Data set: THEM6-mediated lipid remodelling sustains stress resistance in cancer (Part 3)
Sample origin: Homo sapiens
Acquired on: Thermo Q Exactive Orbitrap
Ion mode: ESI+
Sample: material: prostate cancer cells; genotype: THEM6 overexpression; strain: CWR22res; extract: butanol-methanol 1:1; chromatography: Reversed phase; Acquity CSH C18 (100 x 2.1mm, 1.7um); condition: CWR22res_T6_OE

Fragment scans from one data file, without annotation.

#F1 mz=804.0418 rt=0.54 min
{"peaks": [[74.930, 5], [168.065, 10], [186.076, 14], [204.086, 100], [405.008, 8], [529.530, 7], [749.854, 6], [759.950, 6], [769.597, 6], [794.223, 7]]}

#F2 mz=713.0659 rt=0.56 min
{"peaks": [[177.043, 16], [179.040, 28], [181.037, 8], [232.043, 7], [283.049, 33], [285.046, 100], [287.043, 56], [289.040, 7], [336.053, 21], [338.049, 69], [340.046, 47], [342.043, 10], [391.053, 4], [393.047, 7]]}

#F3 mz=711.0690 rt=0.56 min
{"peaks": [[177.043, 30], [179.040, 16], [230.045, 5], [232.044, 4], [283.049, 62], [285.046, 100], [287.043, 26], [336.053, 35], [338.049, 74], [340.046, 26], [391.050, 5], [518.895, 4]]}

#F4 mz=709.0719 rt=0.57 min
{"peaks": [[73.016, 15], [187.038, 15], [283.047, 100], [285.045, 60], [336.052, 62], [338.049, 40], [338.958, 17], [462.829, 20], [564.180, 20]]}

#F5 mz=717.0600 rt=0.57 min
{"peaks": [[83.900, 32], [85.885, 29], [181.037, 44], [285.047, 40], [287.042, 80], [289.040, 50], [292.960, 100], [338.051, 53], [340.046, 68], [342.044, 82], [345.963, 56], [660.646, 47]]}

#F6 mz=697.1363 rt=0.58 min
{"peaks": [[68.976, 19], [73.105, 16], [85.945, 18], [138.056, 25], [186.077, 23], [204.086, 100], [319.745, 22], [461.812, 21], [476.822, 24], [554.107, 23]]}

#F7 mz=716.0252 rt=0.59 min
{"peaks": [[87.123, 70], [302.756, 91], [356.964, 83], [455.806, 100]]}

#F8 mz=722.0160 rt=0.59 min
{"peaks": [[57.990, 74], [92.048, 76], [135.064, 80], [198.212, 89], [352.337, 89], [363.034, 100], [499.748, 100]]}

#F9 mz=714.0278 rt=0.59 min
{"peaks": [[94.902, 69], [113.913, 80], [133.018, 82], [177.148, 84], [271.848, 78], [510.251, 83], [585.575, 100], [590.311, 86]]}

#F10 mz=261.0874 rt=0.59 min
{"peaks": [[62.982, 4], [80.948, 16], [82.945, 27], [104.992, 16], [105.110, 4], [134.018, 4], [135.003, 5], [142.901, 3], [142.948, 8], [150.014, 4], [160.034, 7], [164.930, 29], [202.009, 4], [215.009, 6], [220.018, 40], [220.065, 5], [222.887, 3], [224.884, 6], [261.087, 100]]}

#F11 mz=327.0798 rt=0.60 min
{"peaks": [[80.948, 77], [82.945, 38], [83.001, 8], [84.064, 6], [90.976, 13], [98.984, 9], [132.152, 7], [134.018, 10], [140.903, 8], [154.058, 9], [160.034, 24], [164.930, 9], [169.985, 34], [170.043, 16], [176.028, 8], [176.806, 7], [191.040, 100], [198.036, 16], [208.891, 13], [327.079, 62]]}

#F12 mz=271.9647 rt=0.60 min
{"peaks": [[134.018, 4], [135.977, 17], [136.006, 4], [136.048, 3], [154.047, 3], [160.034, 10], [161.037, 3], [214.006, 100], [271.964, 33]]}

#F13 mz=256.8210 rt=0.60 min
{"peaks": [[69.031, 9], [80.948, 100], [82.945, 37], [120.003, 78], [120.999, 12], [121.007, 41], [138.906, 20], [140.068, 41], [140.903, 15], [148.034, 16], [160.034, 81], [219.082, 23], [228.877, 11]]}

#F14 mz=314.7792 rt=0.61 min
{"peaks": [[54.065, 15], [80.948, 43], [118.086, 47], [120.003, 40], [121.007, 26], [134.018, 30], [135.002, 100], [135.977, 41], [149.993, 54], [150.013, 22], [160.034, 89], [177.025, 17], [184.094, 21], [214.005, 22], [223.142, 17]]}

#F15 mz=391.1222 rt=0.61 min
{"peaks": [[104.107, 10], [120.003, 4], [149.023, 12], [198.974, 10], [214.006, 5], [221.018, 13], [280.091, 100], [281.992, 11]]}

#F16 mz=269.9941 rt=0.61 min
{"peaks": [[134.018, 100]]}

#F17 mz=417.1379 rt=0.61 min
{"peaks": [[75.915, 3], [96.922, 6], [104.107, 15], [134.018, 4], [198.974, 14], [214.006, 4], [221.019, 16], [280.060, 7], [280.091, 100], [281.016, 4], [281.094, 10], [302.073, 7], [379.369, 3], [417.138, 4]]}

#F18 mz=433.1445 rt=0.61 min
{"peaks": [[104.107, 27], [108.973, 7], [112.895, 7], [158.964, 8], [160.034, 11], [190.996, 7], [221.017, 17], [232.083, 7], [236.993, 9], [243.175, 8], [263.234, 7], [280.091, 100], [296.066, 24], [315.850, 8], [375.038, 28], [433.142, 8]]}

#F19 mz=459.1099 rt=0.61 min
{"peaks": [[69.935, 7], [104.107, 11], [112.896, 17], [166.112, 8], [221.018, 11], [280.091, 100], [375.039, 10], [391.012, 17]]}

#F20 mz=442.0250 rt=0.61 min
{"peaks": [[169.986, 5], [374.035, 100]]}

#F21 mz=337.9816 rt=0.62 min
{"peaks": [[131.168, 3], [134.018, 100], [180.904, 15], [191.039, 4], [201.933, 13], [202.006, 4], [269.993, 15], [280.092, 8], [281.101, 4], [291.932, 3]]}

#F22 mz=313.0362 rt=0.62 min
{"peaks": [[90.976, 6], [106.950, 7], [108.948, 39], [113.143, 5], [134.019, 42], [160.034, 10], [176.007, 6], [176.936, 14], [177.024, 100], [180.903, 17], [192.998, 11], [198.876, 9], [231.884, 6], [244.923, 11], [245.049, 12], [308.125, 5], [311.285, 5]]}

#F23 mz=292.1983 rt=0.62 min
{"peaks": [[98.919, 4], [112.895, 5], [118.086, 100], [165.966, 3], [165.988, 4], [175.118, 66], [245.954, 7], [292.198, 6]]}

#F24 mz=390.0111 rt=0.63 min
{"peaks": [[52.294, 2], [76.748, 3], [85.827, 3], [129.215, 3], [185.959, 3], [255.299, 3], [390.009, 100]]}

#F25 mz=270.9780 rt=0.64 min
{"peaks": [[90.976, 14], [103.884, 11], [112.896, 15], [135.002, 100], [140.069, 14], [152.070, 14], [164.930, 39], [180.904, 38], [196.877, 23], [203.051, 14], [212.851, 17], [227.084, 20], [235.056, 17]]}

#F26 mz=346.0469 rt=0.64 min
{"peaks": [[180.903, 7], [300.226, 7], [323.088, 6], [328.033, 7], [346.045, 100]]}

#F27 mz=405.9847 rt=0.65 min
{"peaks": [[55.918, 13], [81.060, 15], [141.055, 16], [249.904, 18], [405.983, 100]]}

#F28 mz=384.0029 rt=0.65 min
{"peaks": [[115.031, 19], [177.575, 20], [199.531, 19], [235.591, 19], [240.133, 18], [245.640, 16], [246.474, 18], [282.543, 21], [306.599, 20], [329.465, 20], [383.999, 100]]}

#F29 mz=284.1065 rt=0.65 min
{"peaks": [[53.950, 4], [56.923, 4], [86.096, 6], [127.021, 5], [133.094, 5], [215.963, 6], [216.014, 9], [225.032, 8], [284.105, 100]]}

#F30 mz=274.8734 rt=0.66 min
{"peaks": [[96.922, 3], [122.924, 100], [177.025, 4], [190.912, 4]]}

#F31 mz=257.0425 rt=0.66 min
{"peaks": [[68.070, 7], [148.045, 8], [154.037, 8], [158.921, 100], [257.040, 9]]}

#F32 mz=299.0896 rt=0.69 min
{"peaks": [[184.356, 51], [299.090, 100]]}

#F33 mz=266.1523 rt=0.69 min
{"peaks": [[95.898, 11], [107.057, 12], [206.054, 21], [266.149, 100]]}

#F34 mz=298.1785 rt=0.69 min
{"peaks": [[65.050, 34], [68.093, 31], [70.964, 32], [104.107, 100], [116.070, 88], [206.804, 49], [238.991, 75], [298.178, 99]]}

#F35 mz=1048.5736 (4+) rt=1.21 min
{"peaks": [[368.580, 58], [410.371, 68], [475.393, 76], [954.571, 93], [1205.944, 86], [1630.760, 88], [1713.999, 100], [2406.402, 99], [2682.203, 97]]}

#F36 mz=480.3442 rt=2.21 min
{"peaks": [[62.060, 8], [66.885, 7], [86.097, 7], [104.107, 26], [223.063, 27], [240.100, 8], [285.941, 9], [297.082, 16], [299.061, 11], [308.305, 8], [339.288, 20], [355.069, 11], [480.343, 100]]}

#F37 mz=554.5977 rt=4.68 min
{"peaks": [[61.897, 9], [63.040, 12], [83.997, 11], [94.985, 11], [124.070, 11], [208.174, 12], [258.008, 16], [268.299, 100], [554.601, 16]]}

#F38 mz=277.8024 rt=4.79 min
{"peaks": [[57.070, 23], [74.946, 22], [116.851, 25], [131.007, 27], [269.290, 52], [277.801, 100]]}

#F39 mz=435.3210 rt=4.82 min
{"peaks": [[75.694, 70], [76.810, 72], [77.951, 72], [146.995, 85], [149.303, 96], [182.277, 82], [232.204, 88], [260.630, 100]]}

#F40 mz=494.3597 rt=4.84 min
{"peaks": [[66.078, 28], [178.822, 35], [193.961, 33], [207.149, 32], [322.346, 100], [340.355, 48], [374.064, 35], [476.349, 54], [480.889, 36], [494.355, 82]]}
